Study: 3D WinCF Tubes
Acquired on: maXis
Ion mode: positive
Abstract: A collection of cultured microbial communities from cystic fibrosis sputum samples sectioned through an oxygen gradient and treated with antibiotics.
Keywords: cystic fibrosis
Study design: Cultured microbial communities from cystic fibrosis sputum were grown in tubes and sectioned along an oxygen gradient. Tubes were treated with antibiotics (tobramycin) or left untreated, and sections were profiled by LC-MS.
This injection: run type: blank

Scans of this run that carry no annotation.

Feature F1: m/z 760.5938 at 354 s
96.1011 11
104.1109 11
125.0010 11
174.9984 10
184.0731 100
185.0703 10
215.1298 17
236.1516 15
478.9037 11
496.3296 12
510.8718 15
601.0376 11
623.2921 11
628.5288 11

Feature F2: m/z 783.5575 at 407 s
61.9651 12
80.9502 15
146.9854 15
161.0460 12
184.0727 100
195.0185 12
370.8567 16
455.0056 11
602.5107 13
666.4826 18
721.4606 14
722.4766 15
723.5051 11
725.5463 12

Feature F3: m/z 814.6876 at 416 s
140.8993 8
184.0728 100
184.1024 11
185.0744 21
186.0834 7
291.0632 9
439.1810 7
493.9898 7
533.2810 8
551.4974 7
552.5009 7
605.8967 12
673.6182 7
726.5642 7

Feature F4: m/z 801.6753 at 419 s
104.1059 13
122.1072 11
176.0684 12
179.0186 10
184.0724 100
185.0811 10
381.2222 12
409.9127 11
439.3814 11
482.9936 13
484.7164 9
520.8867 10
531.3233 9
659.6032 9

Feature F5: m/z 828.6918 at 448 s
87.0991 21
151.8230 17
158.0206 15
164.0188 15
184.0744 100
185.0740 17
264.2679 32
297.0594 18
627.5881 18
630.6284 18
648.6290 15
689.6596 27
771.5474 15
810.7674 20

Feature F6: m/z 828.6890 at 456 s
126.0529 9
184.0735 100
185.0739 21
204.0795 10
256.9729 10
264.2628 16
278.2966 13
317.3835 10
339.2840 9
416.8599 10
527.0016 12
648.6183 18
668.4957 9
808.5552 10

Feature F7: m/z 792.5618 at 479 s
95.0848 11
104.0977 7
162.0468 5
184.0725 100
185.0744 18
186.0788 13
252.0799 6
267.2683 6
389.3069 6
605.5470 27
606.5588 13
607.5499 6
788.6142 7
789.6264 10

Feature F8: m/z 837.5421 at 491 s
184.0721 100
185.0766 18
485.2985 16
575.4979 16
576.5071 17
577.5162 28
578.5176 18
579.5392 18
652.6011 25
653.6120 16
776.6108 19
780.5755 17
783.5709 18
835.6616 18

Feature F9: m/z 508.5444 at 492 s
87.0991 19
97.0976 9
228.1171 13
253.2994 10
256.2693 11
284.2900 9
327.3483 9
340.0646 13
341.3672 10
366.8521 9
427.3340 15
457.3111 14
474.3735 10
508.5428 100

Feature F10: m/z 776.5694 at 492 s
88.9999 7
104.1069 6
166.0643 7
184.0728 100
185.0759 15
233.0311 6
264.2699 13
264.3254 8
368.3041 7
575.4965 7
575.5549 7
576.5790 7
592.5740 8
636.5988 8

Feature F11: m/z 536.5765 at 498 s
79.0531 17
133.0780 20
252.2722 16
256.2629 16
264.2742 29
282.2777 17
300.2921 17
363.1795 18
484.7469 20
497.2991 33
501.2937 16
520.5826 16
520.9047 17
536.5764 100

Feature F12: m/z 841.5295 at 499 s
135.1198 12
138.0587 9
182.8851 9
184.0730 100
185.0772 18
247.2520 9
577.5059 13
658.5879 12
722.5356 11
782.5674 23
783.5610 18
784.5847 11
808.5895 9
837.6803 10

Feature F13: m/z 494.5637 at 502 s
72.0687 12
83.9555 14
86.0927 15
209.7841 13
251.0401 23
255.9987 13
270.3198 14
298.3453 15
301.1985 14
307.1014 31
337.1344 15
363.1729 21
453.6750 14
494.5658 100

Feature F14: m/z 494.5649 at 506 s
102.0924 13
204.0453 10
244.2104 11
261.0549 10
265.2502 10
281.1344 11
304.2662 10
305.1789 11
307.1107 12
312.3217 12
326.2446 12
335.1588 10
363.2321 10
494.5642 100

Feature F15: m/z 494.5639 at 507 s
85.1013 12
117.0918 12
125.9544 10
151.0080 8
155.0110 8
167.0387 9
182.1112 11
201.1561 9
222.0802 8
226.2408 10
285.1781 12
314.3657 10
390.2080 10
494.5636 100

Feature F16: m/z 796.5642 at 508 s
97.0621 13
146.9789 13
184.0733 100
195.0059 12
289.1496 12
478.3229 12
508.5508 12
598.8164 13
652.5366 13
655.5613 16
727.5544 16
739.4651 14
794.6030 18
794.6502 14

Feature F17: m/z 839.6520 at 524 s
85.1215 10
146.9819 20
149.0554 9
184.0738 100
185.0721 11
577.5175 12
599.4869 9
723.4961 12
780.5892 13
782.5640 18
783.5635 9
784.5735 10
836.6702 14
837.6807 10

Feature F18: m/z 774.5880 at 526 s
137.1318 4
184.0730 100
184.1098 4
185.0778 6
264.2671 10
280.1460 5
292.2994 5
342.3819 4
574.5551 5
576.4996 4
592.5716 8
630.5568 5
631.5594 9
633.5800 12

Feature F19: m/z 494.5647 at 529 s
44.9568 6
88.0740 6
97.1172 5
146.1071 7
151.0108 5
157.0126 6
256.2577 5
270.3139 5
284.2866 5
313.2713 5
339.2915 6
354.3690 5
404.1974 5
494.5656 100

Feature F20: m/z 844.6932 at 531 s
86.0965 7
184.0743 100
185.0795 6
249.1561 7
300.8090 6
307.9951 7
402.3027 6
440.4111 6
505.3922 6
605.5497 7
662.6335 12
723.4859 6
782.5680 7
783.5588 13

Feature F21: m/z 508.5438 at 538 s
85.1015 8
88.0740 10
125.0861 7
169.0982 7
184.0806 5
196.2029 6
256.2643 11
257.2662 5
284.2981 6
286.2238 7
296.6860 5
363.0923 5
501.0710 6
508.5447 100

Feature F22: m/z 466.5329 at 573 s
135.0898 11
162.0415 12
184.0726 13
199.0197 13
214.2504 16
254.2747 9
283.0947 12
296.3403 13
308.2881 13
312.1043 11
399.3682 18
413.2234 14
464.5491 10
466.5362 100

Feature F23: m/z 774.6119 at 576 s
95.0840 9
123.1153 5
146.9818 17
184.0734 100
185.0770 13
264.2664 8
451.3158 5
565.5538 7
629.5491 7
631.5683 7
632.5688 8
634.5866 6
673.5682 5
774.6088 5

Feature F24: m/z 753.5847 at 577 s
146.9807 8
184.0733 100
185.0767 10
186.0781 7
407.3090 5
571.4886 6
573.4869 7
574.4847 6
694.5090 7
696.4751 5
697.4672 13
698.4872 7
725.5551 11
753.5828 12

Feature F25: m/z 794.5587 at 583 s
184.0729 100
186.0781 16
341.3020 14
354.2904 15
542.4933 16
605.5443 19
606.5504 26
651.5307 34
652.5410 18
653.5486 15
655.5565 14
666.4774 21
667.4891 28
725.5537 26

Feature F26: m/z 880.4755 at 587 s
184.0713 21
283.9940 18
305.9798 100
306.9806 16
307.9761 15
323.0107 16
327.0136 14
459.3365 14
470.3897 17
573.4709 13
604.5568 23
725.5710 17
808.5833 22
880.4663 22

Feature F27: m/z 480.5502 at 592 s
184.0708 26
195.0937 15
211.8945 14
226.2536 22
228.2494 14
236.0513 14
256.2950 28
258.2782 19
293.2212 14
359.8538 15
365.1942 14
465.5216 16
478.7786 14
480.5524 100

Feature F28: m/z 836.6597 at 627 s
102.0987 11
126.0018 9
170.1937 12
184.0723 20
199.1237 10
262.1938 10
281.9991 10
342.1173 10
355.0659 10
615.5510 11
776.5745 12
780.5465 40
781.5581 10
836.6605 100

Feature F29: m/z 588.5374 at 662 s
110.0616 7
149.0654 7
216.9211 9
232.1671 7
255.7795 9
270.2794 7
317.2527 7
487.5257 6
529.5651 7
547.4767 7
578.1030 9
585.6097 7
586.5589 8
588.5415 100

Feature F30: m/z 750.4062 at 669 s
93.0679 12
120.9587 13
184.0707 31
191.1761 13
216.9209 13
309.2905 20
418.9160 12
444.8816 12
605.5419 16
616.5636 15
632.5546 17
709.3784 100
710.3844 49
711.3787 64

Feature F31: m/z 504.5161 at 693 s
104.0079 60
135.0002 54
148.0023 62
159.9738 65
162.9947 54
168.1206 100
179.9886 55
191.1934 61
256.2702 61
268.2904 63
271.1863 59
314.9036 55
425.4078 63
504.5119 54

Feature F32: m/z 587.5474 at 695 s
87.9734 14
111.1237 14
134.9999 13
158.9618 13
206.0983 12
265.9733 13
276.2701 17
291.2299 12
293.1225 14
295.8925 12
506.4480 16
558.4810 15
584.6061 14
587.5525 100

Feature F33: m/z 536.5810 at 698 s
80.9467 12
188.9074 11
196.1203 10
256.2663 10
280.0994 10
282.2755 37
282.3114 11
284.2939 10
297.3440 10
299.3107 13
371.2247 12
483.4744 9
492.5563 12
536.5750 100

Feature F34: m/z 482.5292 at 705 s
87.9734 9
180.0923 9
226.2528 13
228.2285 13
231.2536 9
254.2835 24
256.2601 17
256.2976 21
257.2794 9
258.2818 16
352.4066 16
464.5169 17
480.5480 89
482.5299 100

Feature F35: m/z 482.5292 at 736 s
176.8310 10
198.0813 9
212.0390 9
226.2503 14
242.2791 8
254.2837 47
255.2887 13
257.9139 8
258.2878 9
282.3233 20
464.5133 24
465.5172 12
480.5497 91
482.5288 100

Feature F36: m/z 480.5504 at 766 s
134.0178 4
176.0735 5
184.0729 4
190.0157 5
228.2694 12
254.2884 5
255.2906 5
258.2802 6
282.3139 5
286.3096 8
331.1687 5
464.5197 5
478.2920 4
480.5485 100

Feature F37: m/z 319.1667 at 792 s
198.0885 9
210.1015 11
212.1080 15
213.1136 61
214.1173 15
222.0959 11
236.1013 28
237.1172 20
238.1098 16
262.1125 12
263.1149 12
278.1376 11
279.1418 10
319.1674 100
